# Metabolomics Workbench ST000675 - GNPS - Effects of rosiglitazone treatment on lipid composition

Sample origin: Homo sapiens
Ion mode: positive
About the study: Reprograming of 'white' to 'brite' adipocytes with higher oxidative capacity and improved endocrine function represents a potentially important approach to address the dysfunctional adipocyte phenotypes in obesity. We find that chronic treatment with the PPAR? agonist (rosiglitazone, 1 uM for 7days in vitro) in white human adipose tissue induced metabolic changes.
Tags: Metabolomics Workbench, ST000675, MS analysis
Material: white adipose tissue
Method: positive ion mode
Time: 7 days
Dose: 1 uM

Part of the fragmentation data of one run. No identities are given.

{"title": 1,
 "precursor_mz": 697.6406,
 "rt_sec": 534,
 "peaks": [[397.330,45],[398.334,66],[409.330,16],[410.331,23],[423.346,67],[424.349,100],[425.361,12],[426.368,23],[437.359,9],[438.365,23],[451.381,11],[452.384,22],[453.399,8],[454.397,18],[479.411,11],[480.409,21],[482.426,6],[508.443,11],[510.455,7],[521.458,16],[522.460,43],[536.467,6],[550.496,15],[564.509,23],[577.521,11],[578.519,84],[592.539,27],[680.584,5]]}

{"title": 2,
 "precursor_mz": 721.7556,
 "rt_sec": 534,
 "peaks": [[88.114,43],[266.287,2],[337.276,7],[338.275,8],[339.294,4],[350.347,2],[421.378,2],[422.373,5],[423.349,4],[423.381,8],[424.359,5],[424.387,10],[447.348,2],[448.351,6],[537.492,2],[538.492,2],[576.507,8],[588.498,3],[606.547,2],[606.570,3],[616.541,2],[616.625,2],[634.641,16],[686.613,52],[704.521,2],[704.632,11],[704.668,2],[721.753,100]]}

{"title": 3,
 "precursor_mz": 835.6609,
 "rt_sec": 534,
 "peaks": [[179.144,3],[277.216,10],[278.220,5],[520.445,3],[522.460,3],[523.469,20],[524.475,31],[535.434,4],[536.439,7],[537.450,5],[538.454,8],[547.470,3],[548.475,6],[549.485,3],[550.490,7],[561.451,21],[562.455,53],[563.468,3],[564.470,5],[575.503,6],[576.510,12],[578.523,4],[589.481,13],[590.485,35],[618.519,5],[800.679,4],[817.693,5],[818.694,100]]}

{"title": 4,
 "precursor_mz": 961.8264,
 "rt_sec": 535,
 "peaks": [[599.504,8],[600.506,13],[601.515,9],[602.526,7],[603.537,21],[604.536,25],[613.482,8],[614.487,10],[615.496,14],[616.498,25],[631.490,5],[632.567,5],[642.506,6],[643.532,26],[644.531,47],[649.519,5],[650.521,10],[662.491,11],[663.501,10],[664.503,19],[802.661,27],[873.658,19],[879.742,7],[908.776,19],[926.779,76],[943.735,25],[944.740,100],[958.727,4]]}

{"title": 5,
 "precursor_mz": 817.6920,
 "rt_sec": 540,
 "peaks": [[277.217,14],[520.436,2],[521.446,3],[523.467,27],[533.410,2],[535.425,1],[561.449,58],[573.474,2],[577.535,1],[589.480,31],[617.513,2],[800.666,2],[800.732,1],[817.687,100]]}

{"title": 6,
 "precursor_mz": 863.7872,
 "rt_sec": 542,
 "peaks": [[522.460,4],[547.472,25],[548.474,44],[549.487,19],[550.492,47],[551.497,6],[552.504,6],[563.465,37],[564.469,69],[565.483,27],[566.486,48],[572.474,4],[575.504,40],[576.506,77],[577.517,5],[578.523,8],[588.470,4],[589.481,53],[590.485,100],[591.496,37],[592.499,77],[604.538,7],[617.513,25],[618.517,60],[619.527,4],[620.532,10],[828.716,23],[846.721,65]]}

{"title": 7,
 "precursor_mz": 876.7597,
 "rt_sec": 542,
 "peaks": [[261.222,2],[549.486,5],[551.500,3],[559.471,5],[561.485,4],[562.490,3],[563.496,15],[571.469,2],[573.483,4],[575.500,12],[577.492,24],[578.485,3],[579.491,7],[585.489,5],[587.494,2],[589.512,8],[591.493,3],[599.502,5],[601.516,3],[603.492,30],[605.507,3],[616.501,2],[617.509,6],[823.713,4],[841.723,48],[858.749,2],[859.704,20],[876.754,100]]}

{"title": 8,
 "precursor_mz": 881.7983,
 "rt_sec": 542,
 "peaks": [[239.237,2],[259.205,3],[261.220,7],[262.225,3],[277.216,12],[278.221,5],[313.273,5],[467.373,2],[468.373,2],[505.390,3],[506.393,4],[551.502,41],[552.506,76],[562.458,3],[572.474,4],[573.487,15],[574.491,30],[589.481,47],[590.485,100],[599.502,12],[618.514,3],[722.605,3],[763.658,3],[812.720,8],[828.713,16],[830.730,36],[846.725,35],[863.750,20]]}

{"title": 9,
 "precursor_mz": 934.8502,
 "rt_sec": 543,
 "peaks": [[277.215,11],[493.387,7],[533.417,9],[535.432,8],[575.500,8],[577.517,15],[589.480,11],[599.499,12],[600.505,16],[601.510,24],[602.521,14],[603.528,28],[604.535,24],[605.544,62],[615.497,51],[616.499,41],[617.506,75],[619.516,6],[635.520,9],[643.525,11],[661.500,10],[775.639,11],[799.672,14],[881.749,35],[883.761,74],[899.761,100],[916.787,21],[917.721,27]]}

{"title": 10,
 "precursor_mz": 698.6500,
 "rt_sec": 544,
 "peaks": [[123.118,2],[369.352,3],[407.369,4],[411.351,3],[425.366,20],[439.379,45],[453.395,28],[467.410,8],[481.424,100],[495.441,5],[509.457,27],[523.473,3],[537.484,11],[681.616,8]]}

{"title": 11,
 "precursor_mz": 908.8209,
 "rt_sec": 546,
 "peaks": [[261.221,7],[277.217,14],[278.220,11],[507.403,6],[535.431,6],[573.484,9],[574.490,13],[575.496,16],[577.518,38],[578.522,81],[579.526,97],[589.482,24],[590.486,45],[591.489,48],[599.500,10],[600.506,17],[601.510,23],[615.497,18],[616.501,61],[617.505,83],[635.519,12],[773.654,8],[839.737,13],[855.734,41],[857.750,89],[873.745,100],[890.771,37],[891.729,6]]}

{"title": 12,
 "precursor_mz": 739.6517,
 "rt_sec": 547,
 "peaks": [[438.364,5],[439.372,9],[440.379,12],[441.384,12],[442.388,7],[464.380,4],[465.386,7],[466.392,7],[467.400,5],[468.402,3],[492.411,3],[493.416,6],[494.421,5],[495.430,2],[496.436,2],[519.440,3],[520.444,10],[521.446,21],[522.451,22],[523.461,4],[524.467,4],[549.478,5],[550.484,7],[552.495,3],[577.510,4],[578.513,7],[606.545,4],[739.654,100]]}

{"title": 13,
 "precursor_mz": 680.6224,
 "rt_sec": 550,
 "peaks": [[265.264,1],[283.265,3],[311.258,5],[313.271,4],[339.290,5],[340.277,1],[341.293,1],[383.139,1],[383.324,1],[407.311,3],[424.360,1],[442.344,1],[495.265,2],[495.278,1],[551.330,3],[561.508,1],[575.465,1],[575.498,1],[607.386,3],[645.613,17],[662.583,1],[662.604,1],[662.656,1],[663.439,5],[663.471,1],[663.614,11],[680.613,100]]}

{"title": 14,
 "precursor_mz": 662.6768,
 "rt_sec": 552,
 "peaks": [[266.278,2],[268.296,2],[280.297,1],[294.314,23],[296.329,4],[312.327,3],[368.390,10],[388.372,1],[396.421,2],[396.438,1],[627.519,1],[627.602,2],[644.665,29],[645.583,2],[645.630,1],[645.662,1],[662.679,100]]}

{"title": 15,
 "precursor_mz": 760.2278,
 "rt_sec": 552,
 "peaks": [[93.069,3],[121.097,2],[149.092,4],[242.247,2],[313.270,3],[339.296,6],[461.366,12],[463.380,16],[465.392,7],[487.377,30],[495.450,4],[501.405,10],[515.410,4],[519.444,3],[537.490,43],[543.444,5],[547.467,3],[573.481,4],[575.492,14],[575.504,2],[575.533,2],[577.523,100],[743.595,9],[760.230,13]]}

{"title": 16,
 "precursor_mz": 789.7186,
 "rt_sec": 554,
 "peaks": [[261.221,4],[263.237,5],[489.393,20],[490.397,33],[491.408,71],[492.411,100],[493.424,22],[494.427,33],[516.413,4],[517.424,25],[518.428,46],[519.440,4],[520.443,8],[543.440,4],[544.443,10],[545.455,11],[546.459,24],[571.471,10],[572.475,27],[573.487,16],[574.489,41],[576.505,4],[599.503,19],[600.505,69],[601.518,12],[602.520,38],[754.639,10],[772.651,58]]}

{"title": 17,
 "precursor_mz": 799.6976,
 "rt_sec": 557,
 "peaks": [[161.133,7],[162.137,2],[501.392,11],[502.397,20],[525.394,11],[526.396,35],[575.503,35],[576.507,100],[578.519,3]]}

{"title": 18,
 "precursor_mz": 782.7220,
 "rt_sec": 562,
 "peaks": [[88.114,22],[466.404,1],[493.431,1],[495.445,4],[509.422,2],[521.454,1],[523.473,24],[528.503,1],[537.438,2],[551.499,27],[575.503,1],[579.510,2],[579.537,6],[765.656,2],[765.692,1],[780.205,1],[782.713,100]]}

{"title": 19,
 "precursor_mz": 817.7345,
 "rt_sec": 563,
 "peaks": [[263.233,4],[495.428,4],[516.413,4],[517.423,15],[518.428,39],[519.433,77],[520.440,83],[521.448,48],[522.451,37],[523.461,5],[544.443,6],[545.450,9],[546.452,9],[547.470,4],[548.474,8],[571.456,4],[572.471,7],[573.478,8],[574.482,8],[577.517,7],[598.492,15],[599.493,42],[600.499,66],[601.510,22],[602.514,27],[782.670,11],[799.674,5],[800.676,100]]}

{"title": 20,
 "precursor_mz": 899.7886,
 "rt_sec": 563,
 "peaks": [[102.128,6],[277.217,14],[278.221,8],[279.227,3],[339.292,3],[575.505,5],[577.520,6],[578.528,5],[589.477,3],[591.495,5],[593.517,3],[599.502,2],[601.518,7],[602.527,3],[603.535,20],[604.537,23],[605.543,43],[613.478,3],[614.486,5],[615.496,47],[616.502,55],[617.507,100],[618.518,5],[619.524,9],[642.508,3],[643.524,10],[881.766,12],[882.743,4]]}

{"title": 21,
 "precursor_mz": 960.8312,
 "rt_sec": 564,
 "peaks": [[88.114,7],[261.224,1],[277.217,3],[599.507,5],[601.515,2],[603.534,5],[605.547,2],[615.498,17],[625.516,1],[627.535,5],[629.553,2],[631.564,22],[633.503,1],[633.585,1],[641.511,2],[643.529,17],[649.516,2],[659.522,2],[661.540,2],[785.661,2],[825.697,3],[891.781,2],[907.775,8],[909.789,21],[925.783,22],[942.807,8],[943.760,1],[960.836,100]]}

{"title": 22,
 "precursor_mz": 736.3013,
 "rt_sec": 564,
 "peaks": [[135.118,14],[265.255,5],[437.334,3],[437.354,6],[437.370,34],[439.374,69],[463.379,58],[465.381,18],[465.401,35],[491.418,41],[493.406,7],[493.432,15],[495.447,3],[519.446,100],[521.443,10],[521.459,12],[523.472,3],[523.497,7],[549.478,21],[551.495,31],[575.492,7],[575.514,33],[701.578,12]]}

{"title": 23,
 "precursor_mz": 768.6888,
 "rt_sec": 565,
 "peaks": [[466.389,2],[467.403,6],[468.404,7],[469.414,10],[470.418,8],[471.419,4],[492.416,2],[493.420,6],[494.418,8],[495.425,6],[496.434,4],[497.436,2],[520.446,2],[521.447,6],[522.449,9],[523.456,7],[524.468,3],[525.470,3],[548.475,2],[549.477,7],[550.480,10],[551.487,9],[552.501,2],[553.503,2],[577.501,3],[578.511,6],[579.516,6],[768.686,100]]}

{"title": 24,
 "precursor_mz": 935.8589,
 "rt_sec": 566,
 "peaks": [[277.216,12],[599.498,11],[600.505,23],[601.515,11],[602.520,23],[603.529,8],[604.536,14],[605.547,52],[606.552,98],[608.566,11],[615.496,36],[616.498,75],[617.512,28],[618.514,57],[624.501,9],[626.523,8],[633.508,14],[634.511,31],[644.533,9],[662.544,9],[760.650,7],[776.644,6],[866.761,9],[882.761,32],[884.776,85],[900.769,100],[917.797,32],[918.761,15]]}

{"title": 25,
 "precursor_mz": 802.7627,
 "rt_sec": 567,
 "peaks": [[264.270,17],[502.397,19],[502.497,14],[503.407,50],[505.426,97],[507.442,40],[517.427,25],[519.442,16],[520.511,9],[522.524,32],[527.411,8],[528.414,30],[529.420,38],[531.440,14],[540.536,10],[543.443,13],[545.457,15],[559.473,15],[573.490,15],[577.518,18],[578.523,74],[579.526,100],[585.487,25],[587.505,18],[599.504,41],[601.520,52],[784.753,83],[785.664,44]]}

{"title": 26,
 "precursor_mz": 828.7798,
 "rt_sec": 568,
 "peaks": [[261.223,6],[505.427,5],[519.444,6],[528.415,10],[529.421,22],[531.441,100],[533.457,69],[543.441,19],[545.459,15],[546.527,13],[547.471,9],[548.541,17],[557.455,17],[559.472,4],[561.488,4],[564.534,5],[566.550,6],[571.471,11],[573.485,7],[583.475,6],[585.488,23],[597.487,37],[599.504,36],[604.536,13],[605.541,21],[793.667,9],[810.770,12],[811.680,62]]}

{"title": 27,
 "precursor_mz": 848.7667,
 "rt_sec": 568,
 "peaks": [[74.100,1],[102.130,36],[521.448,1],[535.473,1],[537.483,1],[547.474,3],[549.500,2],[550.503,1],[551.507,3],[552.506,1],[563.491,1],[573.494,1],[575.426,1],[575.471,2],[575.505,7],[576.512,1],[577.518,15],[589.516,2],[590.487,1],[591.499,5],[592.502,7],[601.512,2],[603.530,2],[813.728,3],[831.650,1],[831.704,2],[831.746,2],[848.762,100]]}

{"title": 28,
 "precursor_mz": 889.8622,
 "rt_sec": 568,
 "peaks": [[116.146,5],[277.218,7],[278.219,3],[572.474,2],[573.489,2],[574.495,3],[575.505,18],[576.508,32],[577.521,23],[578.523,39],[589.484,18],[590.488,35],[591.504,10],[592.501,18],[598.496,3],[601.520,2],[602.523,4],[603.537,2],[604.535,4],[615.499,32],[616.504,73],[617.517,5],[618.522,8],[854.730,25],[872.742,100]]}

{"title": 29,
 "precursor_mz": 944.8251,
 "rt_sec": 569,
 "peaks": [[261.222,2],[577.519,2],[599.506,8],[601.516,10],[602.523,6],[603.530,12],[604.538,1],[605.549,2],[617.513,4],[618.516,2],[619.527,3],[625.520,2],[627.533,12],[628.538,2],[629.549,7],[630.552,2],[631.564,10],[643.530,3],[644.534,7],[645.540,18],[646.549,6],[647.555,10],[891.783,3],[895.743,2],[909.790,67],[927.788,15],[944.820,100]]}

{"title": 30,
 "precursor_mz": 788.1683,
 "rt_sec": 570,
 "peaks": [[313.269,20],[467.402,12],[467.420,12],[488.478,49],[489.400,19],[490.497,31],[491.376,19],[491.413,94],[493.424,19],[515.420,63],[517.410,19],[519.463,84],[521.448,100],[543.453,53],[547.477,46],[549.482,26],[564.514,27],[565.515,20],[573.495,20],[575.497,34],[575.523,27],[577.518,54],[599.506,21],[601.535,28],[603.526,21],[605.564,21],[770.633,24],[770.737,71]]}

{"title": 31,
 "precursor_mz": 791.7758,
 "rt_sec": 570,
 "peaks": [[263.237,7],[264.241,4],[491.410,38],[492.413,57],[493.425,77],[494.427,100],[495.440,9],[496.443,16],[517.425,32],[518.429,55],[519.440,54],[520.443,82],[521.456,4],[522.461,7],[545.456,21],[546.460,48],[547.472,20],[548.475,44],[573.487,41],[574.490,90],[575.503,25],[576.505,64],[601.519,17],[602.522,56],[604.538,10],[756.659,8],[774.667,39],[789.153,4]]}

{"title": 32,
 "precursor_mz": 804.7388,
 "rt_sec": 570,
 "peaks": [[264.268,8],[481.445,8],[504.406,11],[504.506,11],[505.424,52],[506.428,20],[507.438,69],[509.451,16],[520.445,9],[522.525,26],[530.427,15],[531.410,8],[531.447,8],[533.456,16],[535.473,8],[545.458,19],[547.455,11],[561.482,13],[573.481,11],[577.521,17],[579.534,8],[580.521,13],[581.524,8],[601.521,52],[602.518,14],[603.517,29],[786.763,100],[787.670,51]]}

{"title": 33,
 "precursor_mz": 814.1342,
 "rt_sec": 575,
 "peaks": [[88.114,8],[89.117,7],[250.254,18],[467.396,17],[490.500,6],[514.498,33],[514.515,18],[515.404,14],[516.506,100],[516.528,11],[519.428,10],[519.453,10],[521.454,6],[522.544,6],[524.448,8],[545.451,16],[552.494,10],[553.511,7],[573.510,4],[577.512,9],[589.517,18],[591.547,9],[599.498,33],[601.519,7],[796.717,5],[796.751,75],[797.646,18],[797.671,17]]}

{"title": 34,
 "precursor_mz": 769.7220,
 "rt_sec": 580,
 "peaks": [[467.411,19],[468.414,52],[469.415,79],[470.417,42],[493.427,12],[494.428,50],[495.432,92],[496.437,82],[497.447,44],[498.447,32],[521.457,14],[522.458,53],[523.463,100],[524.466,94],[525.476,16],[526.481,15],[549.486,10],[550.490,44],[551.494,97],[552.497,100],[577.516,3],[578.524,10],[579.524,25],[580.525,39],[752.673,7]]}

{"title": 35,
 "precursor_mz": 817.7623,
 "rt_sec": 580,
 "peaks": [[261.221,5],[263.237,4],[495.441,4],[496.442,8],[517.423,19],[518.428,34],[519.439,68],[520.442,100],[521.455,26],[522.458,46],[543.439,10],[544.443,21],[545.456,12],[546.459,25],[547.470,5],[548.474,9],[550.491,6],[571.469,7],[572.474,18],[573.486,11],[574.489,23],[576.504,8],[599.501,33],[600.505,88],[601.517,8],[602.521,26],[782.670,12],[800.681,64]]}

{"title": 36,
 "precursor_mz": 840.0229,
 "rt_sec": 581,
 "peaks": [[88.114,60],[89.114,23],[116.144,46],[117.152,9],[493.431,6],[524.480,13],[540.473,5],[544.549,25],[547.466,5],[550.505,10],[551.486,21],[552.508,14],[553.509,10],[554.519,10],[565.479,20],[566.484,30],[571.461,5],[577.510,6],[577.534,12],[578.524,37],[579.525,100],[580.523,67],[593.509,24],[608.552,12],[623.508,5],[822.722,36],[822.752,12],[822.791,4]]}

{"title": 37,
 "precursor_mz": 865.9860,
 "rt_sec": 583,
 "peaks": [[88.114,40],[89.116,15],[116.143,68],[117.147,13],[313.276,7],[520.466,6],[549.482,10],[550.486,33],[551.506,36],[552.509,44],[566.484,10],[573.490,5],[576.496,19],[577.514,36],[578.517,42],[579.529,13],[579.551,7],[580.525,5],[591.501,39],[592.500,100],[604.531,13],[605.540,18],[606.538,17],[606.558,6],[830.719,7],[830.750,5],[832.721,15],[848.743,87]]}

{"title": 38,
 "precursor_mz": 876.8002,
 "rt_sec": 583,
 "peaks": [[74.099,1],[102.129,33],[547.469,1],[549.480,1],[563.501,1],[563.521,1],[564.503,2],[565.516,1],[575.506,1],[576.502,1],[577.501,1],[577.525,3],[578.520,1],[579.526,1],[591.503,1],[601.504,1],[603.515,2],[603.552,1],[605.507,1],[618.519,1],[619.531,1],[620.547,1],[841.743,1],[859.669,1],[859.697,2],[859.737,1],[859.781,1],[876.793,100]]}

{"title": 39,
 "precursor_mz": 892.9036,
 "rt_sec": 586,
 "peaks": [[311.241,5],[313.274,4],[337.275,5],[339.289,4],[467.372,3],[477.394,4],[493.391,6],[545.456,7],[547.471,69],[571.474,14],[573.485,30],[575.503,27],[577.518,100],[578.524,4],[579.532,11],[591.495,18],[593.513,46],[595.471,36],[597.486,41],[599.503,9],[601.519,28],[605.550,6],[618.513,4],[619.527,87],[621.486,13],[647.503,13],[857.751,14],[875.725,61]]}

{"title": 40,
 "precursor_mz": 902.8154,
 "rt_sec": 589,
 "peaks": [[74.099,1],[88.114,2],[102.094,1],[102.129,31],[575.513,1],[577.524,2],[591.539,2],[601.518,2],[603.490,1],[603.534,2],[605.548,1],[618.523,1],[621.488,1],[629.474,1],[629.493,1],[867.756,1],[885.704,2],[885.748,1],[899.962,1],[902.809,100]]}

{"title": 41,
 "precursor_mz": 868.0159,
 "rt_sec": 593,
 "peaks": [[88.115,60],[89.118,23],[116.144,100],[521.449,46],[521.473,22],[522.456,73],[548.464,22],[552.508,43],[569.466,27],[571.468,27],[573.497,46],[576.501,37],[577.524,41],[579.514,14],[579.540,18],[580.518,39],[593.522,23],[594.438,32],[594.519,39],[597.477,23],[599.514,28],[600.496,35],[604.523,14],[650.539,22],[832.684,27],[850.695,44],[850.732,47],[850.782,53]]}

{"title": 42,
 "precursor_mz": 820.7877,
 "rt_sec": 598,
 "peaks": [[211.206,2],[239.238,2],[263.238,4],[265.254,3],[313.275,2],[519.441,4],[521.455,95],[522.458,3],[523.471,75],[547.471,100],[549.487,76],[575.502,85],[577.518,40],[603.534,53],[785.702,2],[803.712,12],[818.113,3]]}

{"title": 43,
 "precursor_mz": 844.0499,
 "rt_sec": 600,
 "peaks": [[522.457,16],[523.462,8],[523.482,8],[524.474,21],[544.450,15],[544.541,21],[545.458,34],[546.457,12],[547.469,100],[548.472,12],[549.488,15],[549.500,12],[569.471,11],[570.464,17],[571.473,11],[573.484,47],[574.503,14],[575.491,9],[575.509,8],[576.508,19],[598.505,11],[599.500,56],[600.495,10],[601.531,13],[625.532,13],[826.680,9],[826.708,19],[827.706,38]]}

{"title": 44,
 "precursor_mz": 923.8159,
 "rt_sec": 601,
 "peaks": [[203.181,4],[287.237,5],[313.254,4],[337.274,6],[338.276,3],[339.289,5],[573.490,5],[574.489,8],[575.502,20],[576.505,32],[599.500,12],[600.504,23],[601.517,46],[602.521,85],[604.537,4],[623.504,17],[624.505,37],[625.516,39],[626.521,72],[627.529,4],[628.536,8],[649.517,11],[650.521,27],[651.530,4],[652.536,9],[888.747,7],[906.760,100]]}

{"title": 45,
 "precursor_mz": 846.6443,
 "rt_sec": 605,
 "peaks": [[263.236,3],[547.472,69],[549.487,100],[551.502,3],[573.487,77],[575.503,80],[577.517,3],[601.519,51],[603.532,6],[811.717,3],[829.727,18]]}

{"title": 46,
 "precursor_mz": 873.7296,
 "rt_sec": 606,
 "peaks": [[263.236,4],[573.487,26],[574.490,47],[575.502,71],[576.504,100],[577.517,8],[578.521,13],[599.502,40],[600.505,75],[601.518,20],[602.521,39],[838.734,7],[855.740,2],[856.745,59],[870.971,2]]}

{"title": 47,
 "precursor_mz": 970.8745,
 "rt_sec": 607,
 "peaks": [[88.114,9],[89.118,2],[116.144,61],[601.503,3],[623.517,1],[625.521,4],[649.534,1],[970.872,100]]}

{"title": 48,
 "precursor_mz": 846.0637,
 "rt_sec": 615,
 "peaks": [[261.223,10],[523.471,23],[524.475,35],[546.459,12],[547.472,83],[548.474,37],[549.488,100],[550.473,8],[550.495,24],[571.481,13],[572.475,32],[573.488,84],[574.486,30],[575.503,62],[576.502,12],[577.519,15],[578.513,25],[599.488,9],[600.498,36],[601.523,56],[602.512,12],[602.537,10],[604.522,9],[810.693,13],[811.737,8],[828.717,47],[829.707,8],[829.733,14]]}

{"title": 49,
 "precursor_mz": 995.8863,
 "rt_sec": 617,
 "peaks": [[88.114,17],[116.144,8],[823.753,4],[978.657,5],[978.690,1],[995.879,100]]}

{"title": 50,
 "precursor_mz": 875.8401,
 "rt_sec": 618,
 "peaks": [[263.238,4],[265.254,3],[574.492,2],[575.503,67],[576.507,100],[577.518,52],[578.522,80],[601.519,54],[602.522,95],[603.534,12],[604.538,25],[840.751,4],[858.761,27],[872.984,2]]}

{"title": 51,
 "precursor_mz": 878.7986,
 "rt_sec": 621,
 "peaks": [[575.499,2],[576.506,5],[577.509,13],[578.512,18],[579.520,17],[580.527,12],[581.526,5],[601.518,2],[602.522,4],[603.524,9],[604.528,13],[605.533,12],[606.538,2],[607.544,2],[621.493,1],[843.748,1],[861.763,3],[861.794,1],[878.796,100]]}
